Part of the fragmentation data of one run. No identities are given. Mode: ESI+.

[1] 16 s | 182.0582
above 30% of base peak: [182.0586]
5-30%: [91.0553 119.0489 123.0445 124.9988 136.0748]
below 5%: [104.1076 105.0451]

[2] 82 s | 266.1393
above 30% of base peak: [136.0748]
5-30%: [121.0618 137.0777 139.0381 145.0251 149.0589 164.0674 177.0543]

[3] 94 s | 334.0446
above 30% of base peak: [105.0337]
5-30%: [98.9761 106.0370 130.0503 149.0588 208.0980 250.1179]
below 5%: [84.0443 95.0502 116.9884 123.0444 147.0797 151.0411 158.9968 177.0081 188.1453 197.0125 199.0243 209.0946 211.0317 215.0241 266.9964]

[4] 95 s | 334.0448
above 30% of base peak: [105.0333]
5-30%: [98.9756 106.0376 130.0489 147.0769 149.0593 158.9967 208.0962 215.0241 250.1179]
below 5%: [77.0393 84.0448 95.0500 123.0435 145.0487 150.0645 151.0397 177.0068 191.0697 206.9775 209.0982 239.0076]

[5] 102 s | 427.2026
above 30% of base peak: [177.0548]
5-30%: [145.0292 150.0919 178.0569 343.1656 344.1678]
below 5%: [117.0323 131.0479 146.0337 173.1313 197.1294 198.1130 203.1062 216.1230 233.1478 237.0249 248.1301 331.1660 391.1901 409.1962 425.1834 427.2050]

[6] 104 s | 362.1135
above 30% of base peak: [131.0495]
5-30%: [103.0542 132.0518 134.0591 163.0758 200.1311 219.0212 237.0300]
below 5%: [152.0709 175.0393 207.0605]

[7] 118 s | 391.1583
above 30% of base peak: [391.1586]
5-30%: [127.0372 185.0412 235.1728 259.1151 279.1087 295.1076 389.1451 389.1735]

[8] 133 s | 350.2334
above 30% of base peak: [350.2339]
5-30%: [145.0287 177.0549 332.2243]
below 5%: [117.0346 153.1297 172.0666 175.1217 178.0534 193.0516 194.1182 208.1339 232.1327 233.1438 260.1655 274.1788 301.2034 302.1776 302.2116 348.2127]

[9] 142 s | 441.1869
above 30% of base peak: [177.0548]
5-30%: [145.0280 178.0561 248.1312 265.1427 343.1704 441.1858]
below 5%: [117.0349 146.0269 149.0594 163.0395 194.0813 211.1076 212.0951 213.1235 227.1258 229.1197 230.1044]

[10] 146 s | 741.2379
above 30% of base peak: [741.2377]
5-30%: [398.0879 455.1079 512.1329 541.1559 569.1544 570.1583 713.2425 739.2458]
below 5%: [338.0446 370.0894 390.0960 396.0897 397.0686 399.0899 415.1099 568.1706 571.1636 586.1838 664.1861 714.2451 723.2167]

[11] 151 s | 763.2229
above 30% of base peak: [763.2188]
5-30%: [760.2034 760.7117 761.2189]
below 5%: [390.0979 395.1279 399.1036 402.0490 743.2381 744.2573]

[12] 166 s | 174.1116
above 30% of base peak: [130.0644 131.0724 159.0678]
5-30%: [86.0976 115.0533 117.0552 118.0662 144.0802 146.0968 158.0580 160.0723 172.0750]

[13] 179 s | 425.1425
above 30% of base peak: [177.0545 425.1424]
5-30%: [145.0288 147.0424 178.0585 213.1229 327.0736]
below 5%: [85.0261 97.0292 136.0771 137.0961 167.0821 191.0362 205.0874 209.1140 214.1220 219.0205 237.0290 247.0420 293.0875 309.0630 328.0779]

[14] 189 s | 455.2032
above 30% of base peak: [177.0546]
5-30%: [145.0291 167.1183 178.0576 194.0802 211.1071 248.1299 343.1668 455.2089]
below 5%: [117.0342 146.0316 149.0601 150.0917 153.1285 226.1089 244.1195 262.1293 265.1471 279.1558 344.1666 387.1577 453.2095]

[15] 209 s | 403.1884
above 30% of base peak: [177.0547]
5-30%: [139.0394 145.0286 178.0580 248.1283 265.1544]
below 5%: [117.0340 146.0321 149.0594 156.1024 181.0136 199.0243 249.1327 266.1580]

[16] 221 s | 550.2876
above 30% of base peak: [133.0653 161.0600 193.0870 229.1538 550.2870]
5-30%: [105.0688 137.0713 162.0618 177.0555 177.1281 185.0930 191.0712 207.0761 213.0865 225.0879 235.1700 253.1792 294.1455 322.1367 326.2082 441.2383 453.2343]

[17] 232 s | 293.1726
above 30% of base peak: [293.1724]
5-30%: [117.0339 144.1031 145.0270 145.0997 157.1018 159.1190 177.0539 233.1219 291.1590]
below 5%: [119.0851 120.0816 145.0570 217.1584]

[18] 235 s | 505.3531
above 30% of base peak: [177.1276 235.1696 253.1801]
5-30%: [178.1312 205.1590 217.1592 236.1729 254.1837]
below 5%: [111.0805 121.1014 133.1010 135.0804 147.1168 159.1168 161.0962 165.0913 175.1124 175.1481 189.1643 199.1484 218.1624 255.1855]

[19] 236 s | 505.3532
above 30% of base peak: [177.1276 235.1695 253.1799]
5-30%: [178.1310 205.1590 217.1589 236.1727 254.1833]
below 5%: [111.0806 121.1012 133.1010 135.0807 147.1168 159.1176 161.0965 165.0909 175.1116 175.1486 189.1640 199.1488 218.1620 251.1640]

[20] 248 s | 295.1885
above 30% of base peak: [205.0499 221.0451 295.1871]
5-30%: [134.0590 145.0269 147.0429 149.0608 163.0390 173.0941 175.0382 177.0536 193.0482 201.0895 203.0344 206.0206 206.0521 233.0801 247.0940]
below 5%: [119.0490 121.0660 219.0274 293.1715]

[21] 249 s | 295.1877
above 30% of base peak: [175.0390 219.1020 221.0443 295.1885]
5-30%: [135.0428 147.0437 163.0401 165.0543 177.0539 178.0277 187.0732 191.0698 193.0499 203.0353 205.0498 206.0220 222.0476 233.1195 235.0607 237.1129 293.1731]
below 5%: [119.0481]

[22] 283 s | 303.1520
above 30% of base peak: [294.1465 303.1523]
5-30%: [250.1027 256.1018 265.1079 288.1466 289.1530]
below 5%: [153.0194 191.0762 198.0647 207.1056 212.0988 218.0969 219.1078 220.1081 221.1013 226.0983 233.1043 274.1462 279.1427 280.1509 285.1445]

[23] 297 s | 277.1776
above 30% of base peak: [121.0649 122.0684 137.0236 189.0551 205.0499 277.1786]
5-30%: [103.0549 105.0341 131.0492 138.0273 147.0439 159.0446 173.0597 175.0388 177.0520 187.0394 190.0590 201.0549 213.0557 215.0682 243.1008 244.1049]

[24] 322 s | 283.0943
above 30% of base peak: [283.0945]
5-30%: [131.0480 144.0569 151.0299 177.0495 189.0560 190.0578 191.0590]
below 5%: [121.0645 129.0213 132.0524 145.0604 147.0341 168.0425 172.0471 173.0594 186.0560 192.0659 237.0644 256.0617 264.0794 281.0884]

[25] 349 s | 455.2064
above 30% of base peak: [195.0915 211.0869 223.0866 241.0608 269.0923 367.1559 395.1504]
5-30%: [183.0913 189.0668 196.0945 197.1071 199.0507 212.0902 213.0659 224.0911 225.1019 229.0596 241.0973 251.0808 270.0958 368.1598 439.1388]

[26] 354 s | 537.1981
above 30% of base peak: [174.0549 192.0655 197.1072]
5-30%: [146.0599 148.0393 175.0581 185.1074 198.1105 213.1023 225.1021 234.0759 242.1285]
below 5%: [120.0445 147.0629 156.0807 157.0771 186.1109 193.0687 214.1054 235.0792 268.1078 287.1026]

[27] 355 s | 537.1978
above 30% of base peak: [174.0549 192.0655 197.1075]
5-30%: [146.0598 148.0393 175.0582 185.1073 198.1107 213.1023 225.1024 234.0759]
below 5%: [120.0444 147.0632 156.0808 157.0772 186.1105 193.0691 214.1050 235.0793 242.1278 268.1078 287.1026]

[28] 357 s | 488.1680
above 30% of base peak: [171.0919 173.0708 183.0919 199.0866 210.0785 256.0844]
5-30%: [156.0789 172.0942 182.0823 184.0957 186.0806 197.0718 200.0901 211.0824 227.0798 228.0884 233.0923 238.0731 257.0872 257.1274 355.1518 383.1473]

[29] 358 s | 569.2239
above 30% of base peak: [174.0549 192.0655 234.0762 268.1081]
5-30%: [146.0600 148.0391 175.0583 185.1071 213.1022 240.1132 255.1128 269.1113 300.1347]
below 5%: [120.0442 147.0637 193.0691 197.1074 214.1052 217.0968 235.0794 241.1154 301.1201]

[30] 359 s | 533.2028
above 30% of base peak: [174.0553 192.0658 268.1071]
5-30%: [146.0604 148.0383 159.0909 175.0575 185.1069 197.0703 197.1077 213.1033 234.0776 240.1139 241.1265 247.1455 255.1142 258.1606 269.1108 300.1346]
below 5%: [212.1149 219.1475 286.1552]

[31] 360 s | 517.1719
above 30% of base peak: [195.0916 211.0868]
5-30%: [173.0708 183.0907 196.0953 197.0705 198.0769 212.0893 223.0870 224.0907 227.1180 239.0811 243.0760 267.0763 268.0830 285.0879 395.1507]
below 5%: [158.0602 194.0831 233.0916 250.0720 337.1540]

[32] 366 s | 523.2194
above 30% of base peak: [197.1077 198.1104 200.0937 213.1026 269.1282 298.1310 367.1189 423.1453]
5-30%: [173.0715 185.1080 191.0820 196.0987 197.0719 214.1047 223.0871 241.0973 252.0880 270.1336 299.1350 315.1339 341.1055 397.1282]

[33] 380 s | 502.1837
above 30% of base peak: [185.1075 197.1074 213.1026 270.0997]
5-30%: [156.0818 172.1002 173.0688 183.0937 186.1097 197.0714 198.1113 214.1051 224.0951 225.1037 241.0952 242.1031 243.1043 252.0888 271.1039 367.1223 369.1693 397.1618]

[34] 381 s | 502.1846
above 30% of base peak: [189.0564 243.1016]
5-30%: [183.0911 185.1063 187.0403 197.1087 201.0545 213.1037 244.1042 270.1039 271.1076]
below 5%: [139.0405 159.0421 172.0969 173.0714 197.0678 199.0865 211.0899 214.1003 215.1189 241.0681 256.0887]

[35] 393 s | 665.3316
above 30% of base peak: [163.0388]
5-30%: [107.0852 135.1187 153.1283 154.1279 164.0439 175.0371 181.0456 203.0325 205.0494 261.1118 293.0658 315.1577 337.1403 337.2745 349.1992 350.1996 353.1185 473.2018 622.0325]
below 5%: [81.0703 139.0417]

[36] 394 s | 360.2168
above 30% of base peak: [311.0561 329.0665]
5-30%: [149.0609 298.0802 301.0714 312.0585 326.0774 330.0692 344.0883]
below 5%: [105.0348 197.0091 203.0331 204.0374 215.0208 227.0540 286.0456 297.0718 313.0612 327.0815 331.0695 343.0822 345.0938]

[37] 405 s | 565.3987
above 30% of base peak: [356.2369 356.7386]
5-30%: [314.1898 321.7011 357.2402 365.2416 365.7435 456.3154 456.8165]
below 5%: [189.0545 243.1011 256.1593 261.1127 265.1643 314.6920 322.2036 347.2334 347.7340 357.7403 358.2343 366.2451 457.3177]

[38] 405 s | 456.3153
above 30% of base peak: [175.1229 241.1565 356.2370 356.7386]
5-30%: [176.1259 256.1580 259.1668 265.1643 314.1898 314.6908 321.7015 322.2038 357.2405 365.2418 365.7433]
below 5%: [81.0702 95.0864 242.1597 279.2326 315.1939 323.1964 366.2430]

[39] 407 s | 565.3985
above 30% of base peak: [356.2370 356.7393 365.2427]
5-30%: [189.0543 243.1019 261.1132 265.1634 314.1891 321.7007 357.2398 365.7456 456.3170 456.8137 473.1999]
below 5%: [190.0558 256.1616 314.6904 322.2022 339.1465 357.7422 358.2316 366.2495]

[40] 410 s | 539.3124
above 30% of base peak: [104.1081 189.0538 243.1020 261.1131 483.2519]
5-30%: [86.0967 146.9810 175.0455 184.0736 187.0426 190.0600 201.0476 219.1753 244.1027 283.0939 321.1470 337.2690 473.1965 484.2536 502.3269 503.3139 537.2881]

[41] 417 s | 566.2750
above 30% of base peak: [189.0548 219.0651 243.1028]
5-30%: [201.0546 220.0673 231.1019 244.1035 261.1126 273.1132 291.1223]
below 5%: [135.1162 163.0375 173.0616 187.0430 190.0601 232.1012 245.1078 262.1201 274.1168 292.1236 356.2404 564.3945]

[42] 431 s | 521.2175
above 30% of base peak: [184.0735 189.0548]
5-30%: [104.1072 124.9997 185.0770 190.0585 243.1018 261.1123 504.3457]
below 5%: [86.0969 131.0493 177.0542 187.0390 201.0542 203.0697 244.1052 258.1109 262.1153 279.1235 339.2899 505.3487]

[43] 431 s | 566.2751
above 30% of base peak: [189.0547 243.1014 261.1121]
5-30%: [190.0578 244.1057 262.1158]
below 5%: [131.0479 175.0394 177.0533 187.0396 189.0064 201.0563 203.0703 263.1201 279.1210 521.2139]

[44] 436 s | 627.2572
above 30% of base peak: [212.0440 435.2150 436.2207 627.2558]
5-30%: [179.1036 189.0549 213.0474 219.0645 220.0689 230.0544 243.1014 247.1664 261.1126 265.0838 266.0913 267.0952 281.0788 282.0869 283.0942 437.2221 624.0347]
below 5%: [317.1644]

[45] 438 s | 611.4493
above 30% of base peak: [611.4492]
5-30%: [327.2149]
below 5%: [191.1783 251.1998 269.2229 275.1537 299.0883 299.1539 301.1684 307.2253 309.2038 310.2087 317.1641 318.1667 328.2173 339.2218 343.1800 359.2123 361.1930 369.2609 370.2649 609.4060]

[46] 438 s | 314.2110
above 30% of base peak: [257.1445 275.1535 299.1554]
5-30%: [98.9753 109.1040 116.9863 123.0388 134.9964 149.0587 153.0086 163.0382 181.0943 215.0975 229.1118 239.1341 247.1224 255.1260 258.1496 273.1373 276.1604 283.1584 299.1900]

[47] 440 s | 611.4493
above 30% of base peak: [611.4470]
5-30%: [327.2163 369.2601]
below 5%: [189.0533 203.0351 243.1043 259.0894 261.1099 299.0875 300.0996 317.2030 370.2570 609.4342]

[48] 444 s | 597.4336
above 30% of base peak: [597.4337]
5-30%: [327.2139]
below 5%: [219.0640 291.1211 293.2092 294.2126 328.2185]

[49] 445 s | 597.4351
above 30% of base peak: [597.4343]
5-30%: [327.2145]
below 5%: [189.0540 219.0659 293.2078 294.2132 328.2184]

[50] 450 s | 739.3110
above 30% of base peak: [568.1690 569.1755 739.3085]
5-30%: [153.1285 184.0704 194.1265 203.0390 215.0319 240.0011 243.1046 367.1517 377.1378 378.1395 395.1474 547.2731 548.2725 570.1805 613.2100]

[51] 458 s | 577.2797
above 30% of base peak: [163.0392 189.0545 243.1022]
5-30%: [119.0490 135.1153 153.1267 164.0416 175.0394 190.0574 201.0538 244.1056 261.1130 262.1202]
below 5%: [107.0863 137.1346 176.0428 187.0406 273.0775 279.1261 297.1495 339.2253 423.1451]

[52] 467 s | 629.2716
above 30% of base peak: [243.1016 315.1204 629.2725]
5-30%: [153.1275 189.0544 203.0343 287.1252 316.1241 337.1419 467.2404 468.2465]
below 5%: [135.1154 187.0390 201.0553 215.0333 244.1057 283.0935 288.1302 313.1035 317.1262 338.1455 627.2567]

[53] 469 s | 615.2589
above 30% of base peak: [271.2420]
5-30%: [161.1328 189.0550 203.0338 243.1018 272.2454 289.2528]
below 5%: [123.1171 135.1175 147.1172 149.1331 153.1280 162.1363 163.1495 175.1477 191.1801 201.0539 201.1628 215.1799 244.1046 273.2489 290.2568]

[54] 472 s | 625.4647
above 30% of base peak: [622.0285 625.4650]
5-30%: [327.2143 540.0066 623.0307]
below 5%: [321.2402 328.2168 331.9539 351.9594 393.9704 413.9744 415.9723 455.9865 457.9842 475.9922 477.9894 541.0072 558.0165]

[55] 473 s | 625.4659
above 30% of base peak: [622.0286 625.4653]
5-30%: [327.2139 540.0072 623.0317]
below 5%: [289.9438 321.2390 328.2177 331.9534 351.9626 369.2603 393.9686 413.9767 415.9719 455.9854 475.9933 477.9898 541.0101 558.0186]

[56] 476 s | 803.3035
above 30% of base peak: [184.0732 543.1999 803.3051]
5-30%: [243.1017 244.1062 283.0954 544.2038]
below 5%: [146.9808 185.0780 189.0564 212.0426 261.1145 262.1169 279.1216 504.3379 506.3631 545.2034 603.5397 605.5508 627.5242 788.6202 789.6260]

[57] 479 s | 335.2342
above 30% of base peak: [203.0341]
5-30%: [131.0480 147.0401 299.1903 315.1842 317.2011 318.2034]
below 5%: [159.0442 175.0384 316.1882 323.1899]

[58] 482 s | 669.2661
above 30% of base peak: [287.1253 315.1206 669.2665]
5-30%: [288.1280 313.1046 316.1234 377.1373 400.1863 467.2376 468.2490 469.2514 622.0285]
below 5%: [230.0531 261.1126 317.1255 332.1184 366.1795 378.1372 395.1824 401.1875 504.3439 667.4800]

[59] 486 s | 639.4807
above 30% of base peak: [639.4807]
5-30%: [327.2143]
below 5%: [254.0915 255.0943 283.0938 328.2183 329.1353 335.2555 336.2585 435.2135 436.2218 437.2264 637.2422]

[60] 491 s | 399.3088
above 30% of base peak: [399.3089]
5-30%: [175.0161 189.0542 203.1095 221.1184 231.0793]
below 5%: [149.0597 204.1091 247.1291 269.1547 325.2109 373.0909]

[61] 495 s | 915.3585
above 30% of base peak: [561.2087 714.3372 915.3593]
5-30%: [212.0398 261.1134 262.1135 454.2322 533.2159 543.1981 562.2121 637.2407 638.2457 646.2742 655.2544 713.3272 715.3395 716.3389]
below 5%: [242.0535 301.1031 453.2295 472.1488 534.2132]

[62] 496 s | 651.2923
above 30% of base peak: [489.2620 651.2933]
5-30%: [184.0130 185.0196 327.2306 335.1256 337.1427 490.2660]
below 5%: [153.1251 186.0181 189.0594 202.0260 203.0313 204.0319 252.0762 320.1335 328.2325 338.1461 355.1450 452.2036 489.1530 491.2711]

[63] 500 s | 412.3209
above 30% of base peak: [121.0646 152.1064 339.2207]
5-30%: [86.0982 122.0681 125.0010 163.0128 321.2045 340.2235 341.2377 357.2314 359.2497 412.3220]
below 5%: [81.0709 103.0536 121.0963 135.1168 150.0886 178.0861 220.1331 342.2341 358.2319]

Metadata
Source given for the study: food metagenome
Mass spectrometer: maXis
Sample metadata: material: mold of outer skin of polluted orange; method: dilution 1x; extract: ethanol
Study: GFOP - Food - Plate16 fruit/veg
MassIVE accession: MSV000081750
